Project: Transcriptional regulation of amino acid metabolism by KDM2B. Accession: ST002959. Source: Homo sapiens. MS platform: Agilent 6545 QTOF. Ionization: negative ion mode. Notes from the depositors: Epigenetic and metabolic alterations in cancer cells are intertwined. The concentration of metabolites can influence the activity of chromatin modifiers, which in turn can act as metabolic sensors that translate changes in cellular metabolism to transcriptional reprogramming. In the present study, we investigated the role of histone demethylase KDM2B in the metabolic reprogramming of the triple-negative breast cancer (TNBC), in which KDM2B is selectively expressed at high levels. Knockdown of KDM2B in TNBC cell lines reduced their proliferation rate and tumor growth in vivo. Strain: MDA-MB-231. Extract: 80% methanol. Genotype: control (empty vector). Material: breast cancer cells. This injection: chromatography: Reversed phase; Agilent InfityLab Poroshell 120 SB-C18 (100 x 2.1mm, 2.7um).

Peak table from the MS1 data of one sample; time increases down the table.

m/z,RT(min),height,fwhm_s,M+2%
140.9926,18.77,3.4e5,51,-
280.0482,18.77,2.7e5,39,-
237.0376,18.78,3.1e5,39,-
133.0105,18.78,1.6e5,45,-
165.0374,18.78,1.4e5,66,-
132.0123,18.78,9.6e4,44,-
371.0571,18.78,4.4e4,20,-
164.0410,18.79,8.2e4,42,-
103.0230,18.80,1.3e5,45,-
222.0243,18.80,9.3e4,29,-
415.0645,18.80,3.9e4,20,-
236.0412,18.81,3.7e5,41,-
259.0493,18.81,1.5e5,21,-
170.9899,18.81,6.4e4,64,-
146.0108,18.81,5.9e4,17,-
141.9932,18.82,5.4e4,48,-
142.9895,18.82,1.1e5,50,-
252.9671,18.82,6.8e4,16,-
208.0449,18.82,4.9e4,26,-
279.0528,18.83,1.5e5,30,-
293.0682,18.83,7.3e4,6,-
215.0417,18.83,6.3e4,46,-
194.0294,18.84,9.6e4,31,-
331.0447,18.86,1.3e5,37,-
350.0515,18.86,1.2e5,43,-
195.0256,18.86,9.6e4,18,-
402.0444,18.86,4.7e4,31,-
357.0410,18.86,3.8e4,22,-
192.0332,18.88,1.8e5,38,-
330.0485,18.88,6.2e4,38,-
332.0409,18.89,1.3e5,41,-
303.0555,18.89,1.1e5,37,-
561.9734,18.89,3.6e4,21,-
287.0381,18.90,6.1e4,24,-
238.0365,18.91,5.8e4,37,-
98.9476,18.91,4.4e4,14,-
591.9650,18.92,5.0e4,24,-
288.0339,18.93,8.4e4,29,-
212.9968,18.93,4.9e4,14,-
273.0643,18.94,4.4e4,12,-
132.8665,18.97,6.9e4,39,-
180.9721,18.97,4.1e4,6,-
117.0179,18.98,1.9e5,61,-
358.0377,18.98,3.8e4,40,-
231.9312,18.98,1.0e5,145,-
196.9844,18.98,5.4e4,39,-
524.9289,18.99,5.6e4,21,-
401.0490,19.00,4.6e4,29,-
238.9962,19.02,5.1e4,24,-
134.8636,19.02,3.8e4,40,-
206.0493,19.07,6.7e4,4,-
292.0483,19.08,1.1e5,35,-
293.0446,19.08,8.1e4,31,-
547.9562,19.09,7.1e4,31,-
222.9838,19.10,6.2e4,26,-
590.9272,19.13,6.2e4,38,-
164.9261,19.22,8.9e4,55,-
190.0182,19.22,6.2e4,47,-
604.9052,19.23,5.2e4,121,-
206.0326,19.23,4.9e4,26,-
247.0451,19.24,7.7e4,11,-
426.0223,19.26,1.5e5,37,-
403.5550,19.32,7.7e4,34,-
101.0228,19.36,9.7e4,35,-
178.9768,19.38,5.9e4,42,-
402.9941,19.41,7.1e4,57,-
176.9347,19.42,1.2e5,9,-
248.0411,19.42,9.8e4,15,-
158.9775,19.42,9.0e4,13,-
138.9835,19.42,4.5e4,64,-
209.0273,19.43,4.2e4,56,-
383.0521,19.43,3.8e4,36,-
235.0219,19.44,8.3e4,41,-
442.0176,19.45,6.4e4,58,-
249.0380,19.48,6.8e4,17,-
189.0178,19.48,5.8e4,39,-
382.5497,19.49,1.4e5,39,-
234.0255,19.51,1.0e5,39,-
581.9305,19.51,4.7e4,45,-
188.0216,19.54,5.0e4,46,-
221.9460,19.62,5.0e4,30,-
567.9149,19.69,1.9e5,126,-
203.0337,19.69,3.9e4,10,-
506.9912,19.82,8.6e4,80,-
568.9176,19.82,4.0e4,100,-
188.9808,19.82,3.7e4,8,-
163.0409,19.85,1.1e5,83,-
165.0199,19.86,1.3e5,142,-
521.9842,19.86,1.3e5,130,-
135.0094,19.87,3.8e4,65,-
136.9084,19.88,4.1e4,41,-
98.9543,19.94,1.3e5,58,-
116.9270,19.95,9.6e4,5,-
180.8987,19.96,7.5e4,48,-
102.9472,19.96,4.4e4,12,-
196.8839,19.96,3.7e4,3,-
229.8813,20.00,6.7e4,113,-
117.0179,20.02,1.0e5,12,-
289.0582,20.13,8.4e4,127,-
117.0179,20.26,9.5e4,12,-
231.9312,20.49,8.2e4,89,-
174.0080,20.70,7.2e4,74,-
174.0080,21.09,7.4e4,13,-
205.0129,21.18,4.4e4,4,-
174.0445,21.19,6.9e4,8,-
174.0080,21.27,6.8e4,5,-
174.0080,21.45,6.7e4,12,-
174.0445,21.65,7.2e4,7,-
163.0410,21.77,5.4e4,16,-
164.9260,21.82,7.0e4,12,-
165.0199,22.03,6.4e4,3,-
173.0443,22.12,4.0e4,56,-
165.0199,22.49,7.0e4,10,-
164.9259,22.98,6.8e4,44,-
190.9968,24.19,1.2e5,4,-
174.0445,24.21,7.8e4,210,-
190.9276,24.39,1.3e5,6,-
190.9274,24.54,1.3e5,17,-
190.9277,24.94,1.3e5,14,-
190.9969,25.21,1.2e5,4,-
190.9275,25.22,1.3e5,27,-
174.0445,25.32,6.3e4,11,-
190.9969,25.32,1.2e5,4,-
174.0081,25.48,5.9e4,6,-
174.0445,25.56,6.7e4,7,-
174.0445,25.74,6.9e4,12,-
190.9274,25.89,1.3e5,38,-
174.0080,25.91,6.4e4,11,-
190.9971,26.00,1.2e5,4,-
151.0214,26.03,3.8e4,10,-
174.0445,26.16,7.3e4,26,-
190.9968,26.32,1.2e5,4,-
174.0081,26.40,6.1e4,3,-
190.9970,26.40,1.2e5,3,-
190.9274,26.63,1.2e5,5,-
190.9969,27.17,1.2e5,18,-
190.9968,27.75,1.3e5,80,-
151.0214,28.42,3.7e4,15,-
190.9272,28.97,1.2e5,6,-
190.9272,29.02,1.2e5,3,-
190.9273,29.28,1.2e5,6,-
190.9969,29.29,1.2e5,16,-
190.9969,29.37,1.2e5,5,-
190.9272,29.44,1.2e5,5,-
190.9273,29.54,1.2e5,5,-
190.9274,29.67,1.2e5,4,-
